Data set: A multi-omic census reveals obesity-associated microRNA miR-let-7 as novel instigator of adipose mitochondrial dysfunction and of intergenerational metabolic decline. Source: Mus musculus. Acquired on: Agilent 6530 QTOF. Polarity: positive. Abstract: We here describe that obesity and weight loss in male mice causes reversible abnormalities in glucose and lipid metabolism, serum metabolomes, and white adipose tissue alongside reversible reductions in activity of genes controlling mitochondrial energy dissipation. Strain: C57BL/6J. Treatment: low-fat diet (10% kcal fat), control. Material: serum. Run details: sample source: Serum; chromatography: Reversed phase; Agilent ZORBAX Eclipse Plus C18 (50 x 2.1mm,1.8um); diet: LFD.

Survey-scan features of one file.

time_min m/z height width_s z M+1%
3.65 159.004 1.2e3 3 - -
3.66 195.995 1.1e3 10 - -
3.66 262.166 1.8e3 2 - -
3.66 230.100 1.5e3 2 - -
3.66 151.037 8.6e2 10 - -
3.66 180.990 8.4e2 5 - -
3.67 387.709 3.9e3 2 2 66
3.67 191.091 1.8e3 2 - -
3.67 219.137 1.2e3 2 - -
3.67 313.200 9.0e2 2 - -
3.67 103.041 8.5e2 7 - -
3.67 96.960 7.0e2 2 - -
3.67 145.048 1.9e3 35 - -
3.67 226.129 1.3e3 2 - -
3.67 365.196 1.2e3 2 - -
3.67 223.990 1.2e3 17 - -
3.67 324.061 9.4e2 2 - -
3.68 318.153 4.0e3 2 - -
3.68 407.106 2.5e3 3 - -
3.68 194.118 1.9e3 9 - -
3.68 159.971 7.6e2 3 - -
3.68 181.985 7.4e2 7 - -
3.69 149.987 7.5e2 14 - -
3.69 333.101 1.6e3 3 - -
3.69 156.044 1.5e3 7 - -
3.69 98.984 1.4e3 12 - -
3.69 393.140 1.3e3 3 - -
3.69 110.010 1.2e3 6 - -
3.69 257.965 7.4e2 3 - -
3.70 158.962 2.9e3 26 - -
3.70 257.101 2.4e3 2 - -
3.70 419.318 8.1e2 6 - -
3.70 272.111 3.2e3 3 - -
3.70 167.013 1.4e3 25 - -
3.71 221.094 1.6e3 5 - -
3.71 159.967 1.1e3 5 - -
3.71 160.096 7.5e2 4 - -
3.72 225.074 2.6e3 3 - -
3.72 382.078 1.6e3 2 - -
3.72 263.080 1.0e3 4 - -
3.72 106.086 2.9e3 10 - -
3.72 90.508 1.3e3 13 - -
3.73 460.193 1.3e3 2 - -
3.73 100.185 1.3e3 10 - -
3.73 230.142 1.4e3 2 - -
3.73 334.187 1.3e3 2 - -
3.73 436.199 1.2e3 2 - -
3.74 110.012 1.2e3 11 - -
3.74 208.134 9.3e2 4 - -
3.74 180.992 8.8e2 6 - -
3.74 318.160 7.5e2 2 - -
3.74 359.192 1.6e3 2 - -
3.75 278.108 2.3e3 2 - -
3.75 195.992 1.0e3 4 - -
3.75 188.091 1.8e3 3 - -
3.75 154.968 1.3e3 6 - -
3.75 191.083 9.9e2 2 - -
3.76 216.087 3.8e3 2 - -
3.76 386.121 7.7e2 2 - -
3.77 238.068 1.1e3 2 - -
3.77 89.060 3.6e3 2 - -
3.77 279.077 2.1e3 2 - -
3.77 177.112 1.9e3 2 - -
3.77 117.039 1.8e3 2 - -
3.77 125.025 1.5e3 2 - -
3.77 149.984 8.8e2 5 - -
3.77 45.034 7.7e2 2 - -
3.78 122.964 1.8e3 31 - -
3.78 240.180 1.4e3 3 - -
3.78 151.093 1.2e3 3 - -
3.78 130.047 9.3e2 3 - -
3.78 203.138 1.3e3 1 - -
3.79 242.101 3.2e3 2 - -
3.79 163.096 3.7e3 2 - -
3.79 191.092 3.6e3 2 - -
3.79 713.218 3.3e3 1 1 32
3.79 447.182 2.2e3 2 - -
3.79 103.041 1.3e3 3 - -
3.79 124.028 1.3e3 2 - -
3.79 293.058 1.1e3 2 - -
3.79 77.060 8.5e2 1 - -
3.79 419.313 7.6e2 10 - -
3.80 223.989 1.5e3 10 - -
3.80 619.117 1.5e3 2 - -
3.80 484.757 1.3e3 2 - -
3.80 376.167 1.0e3 2 - -
3.80 401.093 3.3e3 2 - -
3.80 417.059 2.4e3 2 - -
3.80 387.113 2.0e3 2 - -
3.80 269.042 1.9e3 2 - -
3.80 142.960 9.2e2 3 - -
3.81 451.131 3.0e3 2 1 27
3.81 394.164 1.4e3 2 - -
3.81 601.300 1.3e3 2 - -
3.81 302.125 9.5e2 2 - -
3.82 378.086 3.3e3 2 - -
3.82 190.109 1.4e3 2 - -
3.82 187.093 9.6e2 3 - -
3.82 340.197 3.7e3 2 - -
3.82 531.266 3.6e3 2 2 46
3.82 1039.541 3.2e3 2 1 61
3.82 362.180 2.5e3 2 - -
3.82 547.234 2.1e3 2 2 44
3.82 542.250 7.9e2 2 - -
3.82 532.753 7.5e2 2 - -
3.82 140.963 7.3e2 9 - -
3.83 356.228 2.6e3 2 - -
3.83 272.171 1.2e3 2 - -
3.83 159.002 9.5e2 6 - -
3.83 437.163 9.2e2 2 - -
3.83 399.103 1.5e3 2 - -
3.83 146.115 1.2e3 2 - -
3.84 247.141 2.1e3 2 - -
3.84 419.320 7.7e2 4 - -
3.84 277.127 4.0e3 3 - -
3.84 90.009 1.0e3 8 - -
3.84 159.968 9.0e2 12 - -
3.85 480.221 1.2e3 2 - -
3.85 261.143 1.0e3 2 - -
3.85 151.035 9.2e2 14 - -
3.85 172.956 8.7e2 2 - -
3.85 224.130 8.6e2 3 - -
3.85 140.068 4.2e3 4 - -
3.85 229.105 2.2e3 2 - -
3.85 156.043 9.2e2 3 - -
3.85 436.219 7.1e2 3 - -
3.86 405.196 2.0e3 2 - -
3.86 136.051 1.4e3 4 - -
3.86 264.127 1.3e3 2 - -
3.86 182.078 1.0e3 1 - -
3.86 88.508 8.7e2 3 - -
3.86 108.961 7.0e2 26 - -
3.87 263.078 1.1e3 8 - -
3.87 194.120 9.9e2 5 - -
3.87 188.070 8.9e2 2 - -
3.88 433.246 1.7e3 2 2 49
3.88 456.749 1.6e3 3 2 64
3.88 167.012 1.3e3 13 - -
3.88 102.079 8.3e2 4 - -
3.88 130.046 8.1e2 4 - -
3.89 85.028 1.1e3 2 - -
3.89 196.125 8.4e2 2 - -
3.89 694.134 7.3e2 3 - -
3.90 173.079 2.9e3 2 - -
3.90 157.084 2.2e3 2 - -
3.90 201.075 2.0e3 2 - -
3.90 149.987 9.6e2 9 - -
3.91 495.159 2.5e3 2 - -
3.91 113.963 7.4e2 11 - -
3.91 393.141 1.5e3 2 - -
3.91 172.956 1.3e3 7 - -
3.91 154.969 1.2e3 9 - -
3.92 199.144 2.5e3 8 - -
3.92 195.993 1.2e3 9 - -
3.93 327.105 1.4e3 1 - -
3.93 90.006 6.9e2 4 - -
3.93 146.117 3.8e3 2 - -
3.93 461.088 1.7e3 2 - -
3.93 322.133 1.3e3 2 - -
3.93 1041.436 1.2e3 2 - -
3.94 316.137 2.7e3 3 - -
3.94 136.049 2.1e3 3 - -
3.94 400.252 1.4e3 2 - -
3.94 294.154 6.9e2 2 - -
3.94 406.203 1.6e3 2 - -
3.94 102.127 1.2e3 4 - -
3.94 88.509 9.7e2 4 - -
3.95 324.165 3.9e3 2 - -
3.95 330.084 2.0e3 3 - -
3.95 205.098 9.6e2 2 - -
3.95 151.035 8.3e2 4 - -
3.95 235.118 1.9e3 2 - -
3.95 250.112 1.8e3 2 - -
3.95 110.009 1.4e3 10 - -
3.95 145.046 1.3e3 5 - -
3.95 263.080 1.2e3 2 - -
3.95 640.292 9.9e2 2 - -
3.95 389.135 7.3e2 3 - -
3.96 288.191 2.7e3 1 - -
3.96 318.152 2.3e3 2 - -
3.96 165.111 2.1e3 2 - -
3.96 349.142 1.4e3 2 - -
3.96 443.131 1.3e3 2 - -
3.96 139.964 9.4e2 17 - -
3.96 159.006 8.8e2 5 - -
3.96 291.087 7.6e2 2 - -
3.96 207.988 7.1e2 3 - -
3.96 421.148 3.6e3 2 - -
3.96 298.097 3.5e3 2 1 21
3.96 115.082 9.1e2 7 - -
3.96 172.954 7.7e2 4 - -
3.97 109.076 7.1e2 9 - -
3.98 90.010 7.7e2 3 - -
3.98 130.045 7.2e2 2 - -
3.98 89.060 2.7e3 2 - -
3.98 710.080 2.6e3 2 - -
3.98 323.105 2.4e3 2 - -
3.98 139.053 2.3e3 2 - -
3.98 828.092 2.2e3 3 - -
3.98 709.789 2.1e3 2 - -
3.98 284.206 2.0e3 2 - -
3.98 276.180 1.8e3 2 - -
3.98 710.357 1.3e3 2 - -
3.98 151.095 8.5e2 4 - -
3.98 855.271 6.9e2 1 - -
3.99 133.087 4.1e3 4 1 13
3.99 262.266 2.4e3 2 - -
3.99 709.940 2.4e3 2 - -
3.99 177.112 1.5e3 3 - -
3.99 90.509 1.3e3 10 - -
3.99 993.699 9.5e2 3 - -
3.99 206.045 2.8e3 2 - -
3.99 710.224 2.2e3 3 - -
3.99 407.177 1.8e3 4 - -
3.99 827.929 1.6e3 3 3 158
3.99 828.432 1.5e3 3 - -
3.99 154.965 8.5e2 5 - -
3.99 539.178 7.9e2 3 - -
3.99 827.756 7.5e2 3 - -
3.99 45.035 7.1e2 2 - -
4.00 111.042 1.5e3 2 - -
4.00 223.116 2.4e3 2 - -
4.00 129.057 2.0e3 2 - -
4.00 242.012 1.8e3 2 - -
4.00 217.029 7.3e2 2 - -
4.01 115.076 3.7e3 1 - -
4.01 413.142 2.8e3 2 - -
4.01 321.151 2.4e3 4 - -
4.01 316.196 1.7e3 3 - -
4.01 585.796 1.7e3 2 2 55
4.01 103.040 1.3e3 2 - -
4.01 527.589 4.3e3 2 3 89
4.01 178.114 1.8e3 2 - -
4.01 298.184 7.9e2 2 - -
4.02 491.201 3.0e3 1 - -
4.02 313.067 2.6e3 1 - -
4.02 203.086 8.9e2 5 - -
4.02 979.946 4.1e3 2 2 85
4.02 160.090 3.4e3 2 - -
4.02 443.237 3.4e3 2 - -
4.02 653.633 3.3e3 3 3 111
4.02 790.880 3.1e3 2 2 92
4.02 463.108 3.0e3 2 - -
4.02 841.325 2.0e3 2 - -
4.02 740.357 2.0e3 1 2 62
4.02 493.912 1.8e3 1 3 48
4.02 637.235 1.7e3 2 - -
4.02 150.527 1.0e3 3 - -
4.02 77.039 1.0e3 2 - -
4.03 117.062 3.8e3 2 - -
4.03 505.114 1.5e3 1 - -
4.03 232.156 1.3e3 3 - -
4.03 786.166 9.3e2 5 - -
4.03 543.248 8.1e2 2 - -
4.04 1013.443 1.4e3 2 - -
4.04 428.245 1.1e3 2 - -
4.04 276.176 2.4e3 2 - -
4.04 925.382 1.3e3 2 - -
4.04 1013.950 8.4e2 1 - -
4.04 919.388 8.2e2 2 - -
4.04 593.948 7.3e2 2 - -
4.05 617.589 3.3e3 3 3 97
4.05 917.895 2.4e3 2 2 100
4.05 449.964 1.6e3 3 - -
4.05 450.217 1.5e3 3 - -
4.05 618.588 1.0e3 2 - -
4.05 929.388 7.3e2 3 2 70
4.05 463.445 3.9e3 2 2 36
4.05 463.693 3.1e3 2 - -
4.05 455.955 2.2e3 1 2 42
4.05 612.266 2.2e3 3 3 71
4.05 606.943 1.7e3 3 3 120
4.05 844.314 1.4e3 2 - -
4.05 920.904 1.2e3 3 - -
4.05 936.872 1.1e3 2 2 73
4.05 459.953 9.3e2 3 - -
4.06 456.202 1.8e3 2 - -
4.06 922.361 1.6e3 2 1 65
4.06 459.702 1.2e3 3 - -
4.06 284.135 1.1e3 2 - -
4.06 487.156 3.3e3 3 1 19
4.06 195.075 1.8e3 2 - -
4.06 100.157 1.1e3 11 - -
4.06 281.110 1.0e3 2 - -
4.07 458.259 3.2e3 2 - -
4.07 914.506 3.1e3 2 - -
4.07 202.068 2.0e3 3 - -
4.07 255.046 1.2e3 3 - -
4.07 263.079 1.0e3 5 - -
4.07 349.149 9.2e2 3 - -
4.07 361.150 7.8e2 1 - -
4.07 100.183 7.3e2 3 - -
4.07 267.106 6.9e2 2 - -
4.07 848.395 3.6e3 2 - -
4.07 163.035 3.4e3 1 - -
4.07 230.060 2.4e3 3 - -
4.07 202.065 2.1e3 3 - -
4.07 385.216 1.2e3 2 - -
4.07 73.065 8.5e2 2 - -
4.08 283.128 2.8e3 2 - -
4.08 190.108 2.5e3 2 - -
4.08 232.153 1.0e3 3 - -
4.08 136.054 1.0e3 3 - -
4.08 113.963 8.9e2 5 - -
4.08 178.120 8.5e2 1 - -
4.08 613.274 7.9e2 3 - -
4.08 157.083 7.9e2 4 - -
4.08 293.119 7.7e2 3 - -
4.08 86.097 6.9e2 2 - -
4.09 344.213 4.2e3 2 - -
4.09 687.414 2.7e3 2 1 36
4.09 363.023 1.8e3 2 - -
4.09 421.174 1.1e3 2 - -
4.09 212.092 7.8e2 2 - -
4.09 90.010 7.1e2 4 - -
4.09 341.044 3.0e3 2 - -
4.09 183.096 1.9e3 4 - -
4.09 338.179 9.4e2 2 - -
4.10 143.105 3.4e3 3 - -
4.10 916.285 1.8e3 2 2 82
4.10 567.240 9.2e2 1 - -
4.10 84.958 7.7e2 4 - -
4.10 850.847 2.2e3 2 - -
4.10 611.189 2.2e3 3 3 90
4.10 908.297 1.1e3 2 2 97
4.10 605.868 9.0e2 2 3 93
4.11 533.176 3.3e3 2 - -
4.11 158.094 1.6e3 3 - -
4.11 223.989 1.2e3 13 - -
4.11 297.151 7.4e2 2 - -
4.11 512.246 3.9e3 2 1 25
4.11 278.013 9.5e2 2 - -
4.12 133.087 2.4e3 2 - -
4.12 89.061 1.8e3 2 - -
4.12 952.489 1.5e3 2 1 58
4.12 365.176 9.1e2 4 - -
4.12 111.044 8.2e2 3 - -
4.12 555.162 7.3e2 1 - -
4.12 419.318 6.8e2 13 - -
4.12 222.099 2.5e3 3 - -
4.12 161.066 1.1e3 2 - -
4.12 110.013 9.1e2 3 - -
4.12 172.957 7.7e2 3 - -
4.12 328.232 7.1e2 2 - -
4.13 244.081 2.5e3 2 - -
4.13 42.035 6.9e2 10 - -
4.14 196.097 4.1e3 2 - -
4.14 273.095 2.6e3 1 - -
4.14 158.100 2.3e3 2 - -
4.14 244.153 1.3e3 2 - -
4.14 150.092 9.5e2 1 - -
4.14 151.035 9.0e2 8 - -
4.14 136.071 8.9e2 2 - -
4.14 115.085 8.4e2 4 - -
4.14 260.052 8.2e2 2 - -
4.14 338.136 6.9e2 2 - -
4.14 514.287 2.4e3 2 1 33
4.14 158.963 2.2e3 11 - -
4.14 420.238 1.2e3 2 - -
4.14 226.106 1.1e3 3 - -
4.14 333.115 9.4e2 2 - -
4.14 621.280 7.9e2 2 - -
4.14 361.146 7.5e2 2 - -
4.14 281.122 7.3e2 4 - -
4.14 109.078 7.2e2 4 - -
4.15 172.096 1.3e3 2 - -
4.15 225.104 1.0e3 2 - -
4.15 149.987 7.4e2 7 - -
4.15 224.094 3.1e3 2 - -
4.15 186.113 1.7e3 2 - -
4.15 659.243 1.5e3 2 - -
4.15 145.049 1.3e3 12 - -
4.15 531.181 1.2e3 2 - -
4.15 159.969 1.0e3 2 - -
4.15 144.044 9.2e2 2 - -
4.15 90.008 8.3e2 12 - -
4.15 182.083 7.6e2 2 - -
4.16 509.202 1.8e3 2 - -
4.16 357.089 1.5e3 2 - -
4.16 103.039 1.2e3 3 - -
4.16 167.012 1.1e3 5 - -
4.16 466.080 2.4e3 2 3 134
4.16 931.149 1.4e3 3 3 136
4.16 559.885 1.3e3 2 - -
4.16 84.960 7.7e2 4 - -
4.16 206.151 6.9e2 4 - -
4.17 559.094 3.7e3 3 - -
4.17 698.865 3.3e3 3 - -
4.17 102.013 2.6e3 9 - -
4.17 698.612 2.4e3 3 2 131
4.17 223.118 1.5e3 2 - -
4.17 154.969 1.1e3 12 - -
4.17 195.122 1.0e3 7 - -
4.17 195.994 9.1e2 6 - -
4.17 466.245 3.2e3 3 3 56
4.17 245.100 3.0e3 1 - -
4.17 114.077 2.3e3 4 - -
4.17 179.990 1.8e3 5 - -
4.17 240.146 1.3e3 2 - -
4.17 388.219 7.4e2 1 - -
